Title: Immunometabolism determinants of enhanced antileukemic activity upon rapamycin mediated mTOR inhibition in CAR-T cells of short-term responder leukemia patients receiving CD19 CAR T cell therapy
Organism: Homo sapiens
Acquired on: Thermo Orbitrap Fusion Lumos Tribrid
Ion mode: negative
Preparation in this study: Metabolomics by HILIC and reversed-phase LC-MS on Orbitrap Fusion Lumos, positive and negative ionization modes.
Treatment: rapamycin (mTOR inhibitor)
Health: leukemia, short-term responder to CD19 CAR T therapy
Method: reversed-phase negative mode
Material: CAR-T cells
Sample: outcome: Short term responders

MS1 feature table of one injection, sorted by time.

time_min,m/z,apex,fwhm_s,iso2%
0.33,187.8889,6.5e4,51,-
0.34,306.8594,1.8e5,42,-
0.34,162.8935,1.4e5,52,-
0.34,461.7943,8.8e4,28,-
0.34,441.7865,8.4e4,41,-
0.34,217.8608,7.6e4,47,-
0.35,469.7811,4.7e5,43,-
0.35,206.9727,1.8e5,40,-
0.35,348.8596,1.6e5,32,-
0.35,274.8587,1.5e5,41,-
0.35,190.8886,1.1e5,51,-
0.35,395.7807,8.6e4,40,-
0.35,497.7879,8.1e4,39,-
0.35,443.8311,7.5e4,31,-
0.35,488.7554,6.8e4,24,-
0.36,492.7710,7.9e4,34,-
0.38,257.8565,9.5e4,44,-
0.38,160.8928,9.3e4,54,-
0.38,358.8411,9.0e4,32,-
0.38,159.8939,8.7e4,52,-
0.38,156.8949,7.8e4,53,-
0.39,407.7815,3.2e5,29,-
0.39,434.1431,1.1e5,24,-
0.39,424.1144,1.0e5,28,-
0.40,660.7095,1.3e5,37,-
0.40,475.7687,9.6e4,31,-
0.40,184.8898,7.5e4,51,-
0.41,116.9331,7.0e4,14,-
0.42,144.9919,8.7e4,54,-
0.43,566.7714,1.3e5,35,-
0.43,316.7787,8.3e4,30,-
0.45,615.7119,1.3e5,30,-
0.45,223.9020,1.1e5,39,-
0.45,308.8574,1.1e5,27,-
0.46,227.8945,6.3e5,39,-
0.46,197.9024,4.5e5,38,-
0.46,135.9020,4.3e5,41,-
0.46,178.9779,1.7e5,41,-
0.46,199.8991,1.6e5,40,-
0.46,137.8991,1.4e5,39,-
0.47,598.7100,8.5e4,31,-
0.49,500.7843,3.2e5,39,-
0.50,118.9268,2.7e5,19,-
0.50,143.9356,1.4e5,44,-
0.50,502.7801,1.1e5,38,-
0.50,235.9119,1.0e5,43,-
0.50,116.9236,6.7e4,41,-
0.51,116.9323,6.9e4,16,-
0.53,241.8920,1.5e5,44,-
0.53,174.8640,9.3e4,45,-
0.54,235.9149,9.3e4,43,-
0.54,208.9343,9.0e4,20,-
0.57,174.9263,1.2e5,32,-
0.57,183.9132,6.8e4,45,-
0.57,116.9329,6.6e4,18,-
0.58,101.9412,3.7e5,40,-
0.58,208.9345,8.7e4,24,-
0.59,537.7684,1.0e5,34,-
0.60,218.8536,1.0e5,41,-
0.61,257.9135,2.7e5,43,-
0.61,179.9363,1.7e5,49,-
0.61,376.7834,7.5e4,33,-
0.62,378.7784,3.8e5,34,-
0.62,252.9162,9.1e4,36,-
0.62,247.9624,7.9e4,41,-
0.63,287.7758,9.0e4,34,-
0.64,163.8975,2.1e5,28,-
0.64,311.8520,2.0e5,43,-
0.64,235.9402,9.3e4,43,-
0.65,285.9084,4.7e5,44,-
0.65,130.9365,1.1e5,31,-
0.65,147.9469,8.9e4,30,-
0.65,326.8545,6.5e4,38,-
0.68,233.9309,7.3e5,46,-
0.68,215.8684,6.6e5,36,-
0.68,309.8566,5.1e5,43,-
0.68,114.9342,4.8e5,45,-
0.68,217.8655,3.9e5,36,-
0.68,350.8584,3.1e5,39,-
0.68,118.9268,2.9e5,27,-
0.68,209.9268,2.9e5,44,-
0.68,216.8536,2.8e5,38,-
0.68,315.8639,2.2e5,39,-
0.68,237.9303,2.1e5,45,-
0.68,119.9075,2.0e5,28,-
0.68,311.8335,1.8e5,34,-
0.68,125.8732,1.6e5,36,-
0.68,259.8559,1.5e5,38,-
0.68,163.9414,1.4e5,46,-
0.68,324.8588,1.4e5,36,-
0.68,278.8531,1.3e5,39,-
0.68,173.8713,1.0e5,38,-
0.68,157.8631,1.0e5,33,-
0.68,127.8703,9.4e4,37,-
0.68,209.8337,8.4e4,25,-
0.68,159.8601,6.9e4,32,-
0.68,219.8624,6.8e4,35,-
0.68,414.0855,6.7e4,34,-
0.68,121.9046,6.7e4,26,-
0.68,463.7682,6.5e4,34,-
0.69,356.8305,3.1e5,36,-
0.69,205.9358,2.2e5,44,-
0.69,446.7661,1.5e5,32,-
0.71,568.7712,7.1e4,36,-
0.72,170.9415,1.5e5,54,-
0.72,102.9335,9.7e4,4,-
0.73,172.9372,9.2e4,53,-
0.73,392.8462,6.7e4,34,-
0.73,116.9246,6.6e4,3,-
0.74,235.9374,6.7e4,42,-
0.76,151.0708,2.3e5,57,-
0.76,377.8439,1.1e5,41,-
0.77,418.8460,7.5e4,35,-
0.78,224.8614,1.1e5,38,-
0.78,251.8222,9.4e4,35,-
0.79,420.8413,5.4e5,40,-
0.79,424.8182,1.3e5,36,-
0.79,196.9411,1.3e5,53,-
0.83,200.9332,9.4e4,51,-
0.83,199.9363,8.3e4,53,-
0.83,116.9334,7.1e4,17,-
0.84,205.8397,2.5e5,25,-
0.87,136.8917,9.0e4,27,-
0.87,165.8945,7.1e4,28,-
0.88,134.8947,2.6e5,28,-
0.88,229.8743,1.4e5,43,-
0.88,275.8796,9.1e4,44,-
0.88,114.9517,8.1e4,53,-
0.89,100.9337,6.9e5,32,-
0.89,470.8110,7.2e4,5,-
0.90,466.8340,5.1e5,6,14
0.90,375.8312,1.3e5,6,-
0.90,347.8365,1.3e5,6,-
0.90,273.9107,1.0e5,5,-
0.90,265.8772,9.5e4,6,-
0.90,335.8911,6.8e4,44,-
0.90,464.8386,6.6e4,5,-
0.91,230.9090,5.2e5,5,10
0.91,304.9090,3.4e5,6,82
0.91,389.8865,3.0e5,4,34
0.91,423.8368,1.5e5,6,44
0.91,353.8834,1.3e5,6,-
0.91,308.9054,1.3e5,6,-
0.91,421.8386,1.2e5,6,-
0.91,197.9402,1.2e5,53,-
0.91,312.9169,1.2e5,5,-
0.91,246.9596,1.1e5,5,-
0.91,150.9470,1.0e5,5,-
0.91,482.8116,8.4e4,25,-
0.91,349.9066,8.0e4,5,-
0.91,262.9300,7.9e4,4,-
0.91,402.9169,7.9e4,3,-
0.91,420.8895,7.1e4,4,-
0.91,503.8670,6.5e4,3,-
0.92,288.9365,3.8e5,5,-
0.92,148.9498,2.3e5,6,-
0.92,534.8213,1.4e5,6,33
0.92,246.8864,1.1e5,6,-
0.92,184.9034,1.0e5,6,-
0.92,101.9338,8.9e4,30,-
0.92,102.9887,7.8e4,6,-
0.93,343.8935,4.8e5,5,17
0.93,457.8741,1.8e5,5,29
0.93,340.9463,1.7e5,3,-
0.93,146.9612,9.9e4,6,-
0.93,491.8240,7.3e4,6,-
0.93,473.8510,6.7e4,4,-
0.93,489.8258,6.4e4,6,-
0.94,132.9235,4.7e5,32,-
0.94,303.9135,4.3e5,4,-
0.94,411.8812,3.9e5,3,-
0.94,408.9340,3.1e5,3,-
0.94,329.8385,2.9e5,32,-
0.94,476.9213,2.2e5,3,-
0.94,298.8964,1.3e5,4,-
0.94,602.8092,1.3e5,3,-
0.94,525.8611,1.0e5,3,-
0.94,356.9240,9.9e4,3,-
0.94,252.8909,9.7e4,3,-
0.94,299.9192,9.6e4,3,-
0.94,216.9371,7.8e4,2,-
0.96,184.9160,5.6e5,4,-
0.96,488.8285,4.4e5,3,-
0.96,624.8038,3.7e5,3,-
0.96,242.9435,3.6e5,4,-
0.96,556.8158,3.5e5,3,-
0.96,479.8683,2.5e5,2,-
0.96,310.9312,2.5e5,4,-
0.96,397.8259,2.1e5,2,-
0.96,258.9157,2.0e5,5,-
0.96,320.8784,1.7e5,3,-
0.96,260.9162,1.1e5,3,-
0.96,275.9184,1.0e5,3,-
0.96,121.0444,9.6e4,51,-
0.96,164.9570,7.7e4,3,-
0.97,342.8728,7.2e5,4,-
0.97,410.8607,7.0e5,5,-
0.97,396.8913,6.0e5,5,-
0.97,501.8629,5.0e5,4,-
0.97,378.9180,3.9e5,5,-
